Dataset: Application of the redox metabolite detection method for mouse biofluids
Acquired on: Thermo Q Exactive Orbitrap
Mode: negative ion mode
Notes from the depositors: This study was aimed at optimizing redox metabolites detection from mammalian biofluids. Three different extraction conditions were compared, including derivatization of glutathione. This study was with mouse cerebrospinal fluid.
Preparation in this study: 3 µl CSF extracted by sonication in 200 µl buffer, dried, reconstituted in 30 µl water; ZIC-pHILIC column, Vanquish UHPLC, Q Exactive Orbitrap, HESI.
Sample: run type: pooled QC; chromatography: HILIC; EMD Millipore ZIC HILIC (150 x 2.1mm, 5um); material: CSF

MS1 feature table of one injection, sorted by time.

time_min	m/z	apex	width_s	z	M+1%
1.97	140.035	1.9e4	6	-	-
1.97	372.067	1.8e4	6	-	-
1.99	349.977	2.7e4	14	-	-
1.99	112.999	2.1e4	26	-	-
1.99	113.097	2.0e4	29	-	-
2.02	163.062	2.4e5	12	-	-
2.02	549.959	4.8e4	9	-	-
2.02	456.973	4.4e4	9	-	-
2.02	164.061	3.1e4	11	-	-
2.02	223.076	1.9e4	20	-	-
2.02	143.035	1.9e4	12	-	-
2.04	147.030	1.5e5	51	-	-
2.04	191.020	1.9e4	18	-	-
2.07	224.028	2.1e4	9	-	-
2.07	310.878	2.0e4	22	-	-
2.09	220.936	4.0e4	5	-	-
2.09	312.914	1.9e4	9	-	-
2.12	146.966	4.1e4	23	-	-
2.12	166.066	2.0e4	5	-	-
2.14	100.986	2.4e5	114	-	-
2.14	86.000	5.9e4	115	-	-
2.14	185.118	3.6e4	45	-	-
2.14	283.256	3.6e4	21	-	-
2.14	166.044	3.3e4	20	-	-
2.14	134.047	2.6e4	18	-	-
2.14	201.113	2.4e4	26	-	-
2.14	213.150	2.1e4	27	-	-
2.14	114.020	2.1e4	27	-	-
2.14	173.046	2.0e4	30	-	-
2.14	226.181	1.9e4	18	-	-
2.17	167.038	3.9e4	20	-	-
2.17	315.036	3.4e4	7	-	-
2.17	173.118	2.0e4	23	-	-
2.17	253.144	1.8e4	17	-	-
2.19	298.943	7.6e4	4	-	-
2.19	236.096	3.2e4	7	-	-
2.19	103.999	2.4e4	23	-	-
2.19	251.096	2.4e4	9	-	-
2.19	149.061	2.3e4	24	-	-
2.19	116.035	2.1e4	41	-	-
2.19	221.118	1.9e4	12	-	-
2.22	96.977	1.3e5	26	-	-
2.22	242.176	1.2e5	8	1	15
2.22	101.043	2.2e4	8	-	-
2.22	221.155	1.8e4	13	-	-
2.24	123.045	2.3e4	14	-	-
2.24	267.144	2.2e4	12	-	-
2.24	395.390	1.8e4	12	-	-
2.27	89.043	8.5e4	11	-	-
2.27	334.896	2.9e4	8	-	-
2.27	197.996	2.0e4	6	-	-
2.29	347.062	5.8e4	9	-	-
2.29	93.019	4.9e4	50	-	-
2.29	130.095	2.4e4	20	-	-
2.29	185.987	2.3e4	12	-	-
2.32	132.929	3.0e4	47	-	-
2.32	77.970	2.4e4	6	-	-
2.32	156.007	2.3e4	6	-	-
2.32	259.046	2.2e4	5	-	-
2.32	228.160	2.1e4	8	-	-
2.32	166.051	1.8e4	27	-	-
2.34	215.020	2.4e5	8	-	-
2.34	228.015	1.0e5	7	-	-
2.34	228.051	5.3e4	9	-	-
2.34	298.943	5.1e4	3	-	-
2.34	337.206	3.1e4	19	-	-
2.34	94.984	2.6e4	12	-	-
2.34	145.087	2.4e4	11	-	-
2.34	127.040	2.2e4	15	-	-
2.34	295.898	1.9e4	4	-	-
2.37	207.012	1.3e5	9	-	-
2.37	139.076	2.2e4	11	-	-
2.37	126.020	1.8e4	12	-	-
2.39	216.051	4.4e4	8	-	-
2.39	220.147	4.1e4	8	-	-
2.39	214.036	3.7e4	8	-	-
2.39	156.030	3.1e4	12	-	-
2.39	336.996	2.2e4	6	-	-
2.39	153.992	2.0e4	21	-	-
2.42	96.977	1.3e5	23	-	-
2.42	262.974	5.3e4	5	-	-
2.42	176.035	5.0e4	6	-	-
2.42	178.999	3.7e4	9	-	-
2.42	159.066	3.1e4	21	-	-
2.42	163.077	2.8e4	9	-	-
2.42	178.009	2.8e4	6	-	-
2.42	197.155	2.1e4	14	-	-
2.42	220.019	2.0e4	6	-	-
2.42	309.101	1.9e4	3	-	-
2.44	279.992	2.1e5	6	1	16
2.44	277.029	1.5e5	6	1	13
2.44	351.003	1.2e5	5	1	27
2.44	413.953	1.0e5	9	1	20
2.44	424.991	9.3e4	6	-	-
2.44	471.992	5.9e4	5	1	21
2.44	560.993	4.9e4	3	1	37
2.44	301.974	2.4e4	5	-	-
2.44	342.988	2.1e4	5	-	-
2.44	398.004	1.9e4	5	-	-
2.44	206.004	2.2e5	8	-	-
2.44	161.036	2.1e5	6	-	-
2.44	129.056	1.9e5	12	-	-
2.44	141.983	9.7e4	8	-	-
2.44	127.985	9.4e4	8	-	-
2.44	235.492	6.7e4	8	-	-
2.44	303.036	6.2e4	6	1	16
2.44	428.002	6.1e4	6	1	31
2.44	122.007	5.4e4	18	-	-
2.44	151.051	5.2e4	8	-	-
2.44	244.497	5.0e4	6	-	-
2.44	126.996	4.3e4	6	-	-
2.44	110.991	4.3e4	8	-	-
2.44	394.993	3.6e4	5	-	-
2.44	201.040	3.4e4	6	-	-
2.44	213.497	3.2e4	6	-	-
2.44	159.103	2.7e4	66	-	-
2.44	95.014	2.7e4	9	-	-
2.44	483.023	2.5e4	5	-	-
2.44	105.936	2.5e4	32	-	-
2.44	187.025	2.4e4	8	-	-
2.44	537.963	2.3e4	6	-	-
2.44	254.013	2.2e4	5	-	-
2.44	77.970	1.9e4	12	-	-
2.44	380.010	1.9e4	3	-	-
2.46	259.034	8.3e4	6	-	-
2.46	490.882	4.1e4	3	-	-
2.47	93.035	2.2e5	191	-	-
2.47	165.067	2.2e5	6	-	-
2.47	149.036	2.2e5	6	-	-
2.47	237.052	1.4e5	3	-	-
2.47	107.061	1.3e5	6	-	-
2.47	240.051	6.9e4	5	1	17
2.47	229.023	5.8e4	5	-	-
2.47	137.024	3.3e4	112	-	-
2.47	180.034	3.2e4	35	-	-
2.47	112.040	2.3e4	32	-	-
2.47	103.999	2.3e4	24	-	-
2.47	165.992	2.2e4	11	-	-
2.47	461.041	2.0e4	5	-	-
2.47	155.000	1.9e4	8	-	-
2.47	168.050	1.9e4	9	-	-
2.49	269.016	2.5e4	5	-	-
2.49	213.015	2.7e4	51	-	-
2.49	138.056	2.0e4	6	-	-
2.49	315.058	1.9e4	9	-	-
2.52	103.040	2.9e4	17	-	-
2.52	102.064	2.2e4	8	-	-
2.52	222.915	1.9e4	8	-	-
2.54	134.047	3.0e4	14	-	-
2.54	395.390	2.4e4	5	-	-
2.54	360.888	2.4e4	7	-	-
2.54	197.155	2.4e4	9	-	-
2.54	236.048	2.0e4	6	-	-
2.57	337.991	9.0e4	11	1	15
2.57	201.113	2.4e4	14	-	-
2.57	414.945	2.0e4	9	-	-
2.57	223.076	2.0e4	17	-	-
2.57	221.118	1.9e4	21	-	-
2.60	290.990	1.7e5	12	1	15
2.60	171.012	7.2e4	14	-	-
2.60	403.963	4.5e4	14	-	-
2.60	93.001	4.3e4	104	-	-
2.60	149.994	3.3e4	24	-	-
2.60	183.984	2.1e4	14	-	-
2.60	213.143	2.1e4	12	-	-
2.60	166.023	2.0e4	14	-	-
2.60	207.103	1.9e4	6	-	-
2.62	151.040	2.0e5	132	-	-
2.62	183.995	9.6e4	15	-	-
2.62	306.019	2.7e4	14	-	-
2.62	185.003	2.4e4	17	-	-
2.62	295.207	2.3e4	8	-	-
2.62	350.009	2.2e4	5	-	-
2.62	251.096	1.8e4	5	-	-
2.65	605.971	1.0e5	12	1	28
2.65	339.987	1.8e4	6	-	-
2.67	275.041	1.3e5	14	-	-
2.67	413.942	1.1e5	15	-	-
2.67	320.896	5.1e4	21	-	-
2.67	139.051	2.7e4	15	-	-
2.67	334.896	2.0e4	21	-	-
2.67	206.163	1.8e4	8	-	-
2.70	169.087	4.8e4	33	-	-
2.70	187.061	2.6e4	24	-	-
2.70	153.031	2.0e4	14	-	-
2.72	149.000	6.8e4	12	-	-
2.72	149.993	4.2e4	9	-	-
2.72	125.061	2.5e4	23	-	-
2.72	144.975	2.4e4	38	-	-
2.72	197.155	2.2e4	9	-	-
2.75	101.024	2.2e5	20	-	-
2.75	125.097	2.6e4	15	-	-
2.75	207.139	2.4e4	17	-	-
2.75	262.153	2.4e4	9	-	-
2.75	154.947	2.3e4	18	-	-
2.75	146.966	2.0e4	8	-	-
2.75	108.022	1.9e4	15	-	-
2.75	201.113	1.8e4	6	-	-
2.77	245.030	1.5e5	14	-	-
2.77	261.937	1.3e5	12	-	-
